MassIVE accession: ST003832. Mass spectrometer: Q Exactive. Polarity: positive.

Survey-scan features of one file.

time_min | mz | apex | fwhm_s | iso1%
11.04 | 136.062 | 2.1e6 | 6 | -
11.07 | 570.998 | 1.8e6 | 16 | 29
11.09 | 508.003 | 1.6e7 | 18 | 12
11.09 | 212.095 | 8.5e6 | 52 | 7
11.09 | 529.971 | 2.4e6 | 15 | 26
11.09 | 617.947 | 6.0e5 | 28 | 39
11.09 | 706.224 | 5.9e5 | 31 | -
11.14 | 136.062 | 3.3e6 | 19 | 5
11.14 | 737.993 | 1.5e6 | 16 | 34
11.21 | 291.129 | 1.2e6 | 15 | 11
11.21 | 406.006 | 9.5e5 | 15 | 12
11.21 | 585.086 | 9.3e5 | 15 | 18
11.21 | 584.088 | 6.7e5 | 15 | -
11.21 | 423.032 | 5.5e5 | 16 | 12
11.24 | 226.056 | 6.3e6 | 19 | 7
11.24 | 405.009 | 6.7e5 | 16 | -
11.29 | 442.063 | 8.4e5 | 37 | 16
11.39 | 134.045 | 5.2e6 | 12 | 5
11.41 | 178.048 | 4.4e6 | 12 | 6
11.41 | 177.051 | 2.8e6 | 12 | 7
11.41 | 160.037 | 5.8e5 | 12 | -
11.44 | 200.030 | 1.4e6 | 12 | 5
11.44 | 427.095 | 1.4e6 | 13 | 15
11.44 | 199.033 | 1.0e6 | 12 | -
11.46 | 242.642 | 9.3e5 | 18 | 25
11.49 | 709.790 | 1.0e6 | 30 | -
11.54 | 305.097 | 6.6e6 | 15 | 12
11.54 | 277.103 | 3.5e6 | 14 | 11
11.54 | 710.076 | 1.4e6 | 32 | 4
11.56 | 327.079 | 3.2e6 | 14 | 12
11.56 | 710.219 | 1.2e6 | 27 | -
11.56 | 828.088 | 6.0e5 | 41 | 67
11.56 | 343.053 | 5.9e5 | 15 | 14
11.56 | 827.921 | 5.8e5 | 27 | 148
11.61 | 710.362 | 8.1e5 | 29 | -
11.64 | 709.933 | 1.3e6 | 30 | -
11.64 | 828.422 | 5.3e5 | 35 | -
11.66 | 180.087 | 5.5e5 | 63 | 8
11.69 | 231.011 | 2.5e6 | 43 | -
11.69 | 246.985 | 5.3e5 | 43 | 7
11.76 | 340.080 | 3.8e6 | 12 | 10
11.76 | 293.102 | 1.2e6 | 17 | 7
11.97 | 613.158 | 2.1e7 | 14 | 27
11.97 | 619.165 | 1.7e6 | 14 | 21
11.97 | 635.140 | 1.3e6 | 18 | 24
11.97 | 188.176 | 1.3e6 | 27 | 10
11.97 | 307.083 | 7.1e5 | 12 | 25
12.04 | 130.050 | 8.1e5 | 17 | -
12.04 | 262.050 | 7.4e5 | 28 | -
12.12 | 263.087 | 5.7e5 | 15 | 10
12.20 | 502.999 | 2.0e6 | 17 | 11
12.20 | 485.972 | 1.9e6 | 15 | 11
12.20 | 502.002 | 1.1e6 | 17 | -
12.20 | 484.975 | 1.1e6 | 15 | -
12.20 | 548.969 | 6.4e5 | 17 | 28
12.22 | 341.068 | 5.8e5 | 14 | 10
12.22 | 338.065 | 5.6e5 | 12 | 11
12.53 | 485.986 | 8.2e5 | 17 | 12
12.53 | 483.992 | 7.5e5 | 18 | -
12.53 | 484.989 | 7.4e5 | 18 | -
12.61 | 133.097 | 5.4e5 | 23 | 6
12.81 | 161.129 | 7.1e5 | 11 | 9
13.02 | 306.075 | 2.1e6 | 16 | 10
13.20 | 526.989 | 1.1e6 | 19 | 14
13.20 | 523.998 | 9.1e5 | 20 | 16
13.62 | 155.127 | 5.1e6 | 20 | -
13.62 | 137.104 | 2.2e6 | 20 | -
13.62 | 130.086 | 1.2e6 | 20 | 6
13.62 | 147.113 | 1.0e6 | 20 | 6
13.62 | 146.165 | 8.8e5 | 28 | -
13.90 | 344.058 | 6.6e6 | 12 | 11
13.90 | 360.032 | 8.7e5 | 11 | 13
13.90 | 171.113 | 5.7e5 | 318 | -
13.93 | 322.076 | 1.1e7 | 14 | 12
13.93 | 665.128 | 1.5e6 | 9 | 22
13.93 | 304.066 | 9.2e5 | 14 | 11
14.05 | 175.127 | 5.6e5 | 18 | -
14.10 | 175.119 | 6.4e7 | 28 | 7
14.13 | 185.127 | 2.2e7 | 26 | -
14.13 | 118.086 | 2.1e6 | 104 | -
14.13 | 176.116 | 9.1e5 | 29 | 6
14.13 | 184.124 | 8.5e5 | 28 | -
14.13 | 158.092 | 5.3e5 | 26 | -
14.15 | 197.101 | 8.1e5 | 23 | 8
14.46 | 144.982 | 5.3e5 | 12 | -
17.47 | 165.087 | 2.8e6 | 36 | -
17.65 | 135.077 | 7.6e5 | 31 | -
18.19 | 144.982 | 1.4e6 | 206 | -
18.24 | 128.948 | 6.9e5 | 4 | -
18.31 | 128.991 | 6.3e5 | 37 | -
18.36 | 128.915 | 9.0e5 | 12 | -
18.36 | 128.947 | 7.7e5 | 16 | -
18.39 | 318.899 | 1.7e7 | 31 | 4
18.39 | 526.883 | 4.8e6 | 28 | 8
18.39 | 694.846 | 1.6e6 | 28 | -
18.39 | 358.918 | 1.3e6 | 31 | -
18.39 | 990.757 | 1.2e6 | 26 | -
18.41 | 252.928 | 3.4e6 | 32 | -
18.41 | 212.936 | 2.5e6 | 32 | -
18.41 | 235.921 | 2.1e6 | 32 | -
18.41 | 274.935 | 9.8e5 | 32 | -
18.41 | 811.802 | 8.2e5 | 23 | -
18.43 | 314.902 | 4.6e6 | 29 | 3
18.43 | 420.866 | 2.3e6 | 28 | -
18.43 | 128.948 | 1.8e6 | 19 | -
18.43 | 128.949 | 1.7e6 | 35 | -
18.43 | 769.810 | 8.4e5 | 28 | -
18.43 | 749.800 | 6.7e5 | 20 | -
18.43 | 864.783 | 6.5e5 | 29 | -
18.43 | 665.820 | 6.5e5 | 25 | -
18.43 | 833.784 | 6.1e5 | 22 | -
18.43 | 948.765 | 5.8e5 | 22 | -
18.46 | 906.775 | 2.1e6 | 26 | -
18.46 | 354.895 | 1.5e6 | 29 | -
18.46 | 727.819 | 8.8e5 | 25 | -
18.46 | 853.792 | 7.2e5 | 25 | -
18.48 | 128.953 | 2.5e8 | 34 | 1
18.48 | 698.765 | 1.4e6 | 25 | -
18.48 | 696.819 | 9.0e5 | 23 | -
18.48 | 685.828 | 8.9e5 | 20 | -
18.48 | 875.774 | 6.2e5 | 17 | -
18.48 | 910.722 | 5.7e5 | 23 | -
18.51 | 826.738 | 1.2e6 | 22 | -
18.51 | 791.792 | 7.0e5 | 17 | -
18.51 | 623.828 | 6.9e5 | 17 | -
18.51 | 612.837 | 5.3e5 | 26 | -
18.51 | 886.763 | 5.3e5 | 17 | -
18.53 | 234.917 | 8.9e7 | 34 | -
18.53 | 274.910 | 6.9e7 | 32 | 3
18.53 | 380.874 | 2.4e7 | 29 | 4
18.53 | 446.846 | 1.7e7 | 29 | 6
18.53 | 486.838 | 9.8e6 | 26 | 5
18.53 | 552.810 | 9.1e6 | 26 | 7
18.53 | 208.938 | 7.0e6 | 34 | -
18.53 | 570.846 | 5.7e6 | 28 | 7
18.53 | 530.828 | 4.3e6 | 26 | 6
18.53 | 658.773 | 3.9e6 | 26 | -
18.53 | 548.865 | 3.9e6 | 29 | -
18.53 | 636.792 | 3.8e6 | 26 | 7
18.53 | 592.803 | 3.7e6 | 26 | -
18.53 | 614.809 | 3.5e6 | 26 | 9
18.53 | 698.791 | 3.1e6 | 25 | 10
18.53 | 720.774 | 2.0e6 | 26 | -
18.53 | 764.737 | 1.9e6 | 22 | 11
18.53 | 782.774 | 1.9e6 | 26 | 13
18.53 | 128.957 | 1.4e6 | 19 | -
18.53 | 236.922 | 1.2e6 | 31 | -
18.53 | 742.756 | 1.1e6 | 23 | 10
18.53 | 581.837 | 7.2e5 | 23 | -
18.53 | 932.702 | 6.3e5 | 22 | -
18.53 | 758.818 | 5.6e5 | 25 | -
18.56 | 340.881 | 3.8e7 | 29 | 4
18.56 | 168.946 | 3.7e7 | 34 | 1
18.56 | 402.882 | 1.1e7 | 29 | 5
18.56 | 424.864 | 1.0e7 | 29 | -
18.56 | 464.882 | 6.9e6 | 29 | 6
18.56 | 486.864 | 6.2e6 | 29 | -
18.56 | 380.899 | 5.4e6 | 28 | 5
18.56 | 508.846 | 5.0e6 | 28 | -
18.56 | 654.828 | 4.6e6 | 26 | 10
18.56 | 592.828 | 4.5e6 | 26 | 9
18.56 | 632.846 | 4.1e6 | 28 | -
18.56 | 676.809 | 3.7e6 | 28 | 9
18.56 | 716.828 | 3.5e6 | 28 | 10
18.56 | 738.810 | 2.6e6 | 26 | 15
18.56 | 800.810 | 2.1e6 | 25 | 11
18.56 | 822.793 | 2.1e6 | 25 | 15
18.56 | 884.792 | 1.7e6 | 28 | -
18.56 | 610.864 | 1.6e6 | 28 | -
18.56 | 804.757 | 1.6e6 | 26 | -
18.56 | 968.775 | 1.6e6 | 25 | -
18.56 | 760.791 | 1.4e6 | 28 | 15
18.56 | 928.758 | 1.2e6 | 26 | -
18.56 | 844.773 | 9.2e5 | 23 | -
18.56 | 954.684 | 9.1e5 | 25 | -
18.56 | 778.828 | 7.7e5 | 25 | -
18.56 | 780.801 | 7.0e5 | 25 | 19
18.56 | 643.837 | 6.6e5 | 25 | -
18.56 | 605.791 | 6.3e5 | 20 | -
18.56 | 937.775 | 6.1e5 | 19 | -
18.56 | 950.738 | 5.9e5 | 25 | -
18.56 | 718.801 | 5.8e5 | 23 | -
18.56 | 895.784 | 5.7e5 | 28 | 26
18.56 | 674.836 | 5.7e5 | 9 | -
18.56 | 848.718 | 5.4e5 | 23 | -
18.58 | 296.917 | 9.5e6 | 32 | 4
18.58 | 128.958 | 2.0e6 | 35 | -
18.58 | 128.993 | 9.4e5 | 28 | -
18.58 | 234.930 | 6.7e5 | 32 | -
18.60 | 128.949 | 1.2e6 | 21 | -
18.60 | 358.892 | 1.0e6 | 29 | -
18.60 | 128.960 | 7.9e5 | 32 | -
18.60 | 707.810 | 6.4e5 | 25 | -
18.60 | 625.786 | 5.2e5 | 16 | -
18.70 | 118.086 | 1.3e6 | 35 | -
18.87 | 146.165 | 2.1e6 | 127 | -
18.87 | 118.086 | 1.3e6 | 7 | 7
18.97 | 356.855 | 1.0e6 | 11 | 4
18.97 | 171.149 | 6.9e5 | 124 | -
19.00 | 250.891 | 3.4e6 | 12 | 2
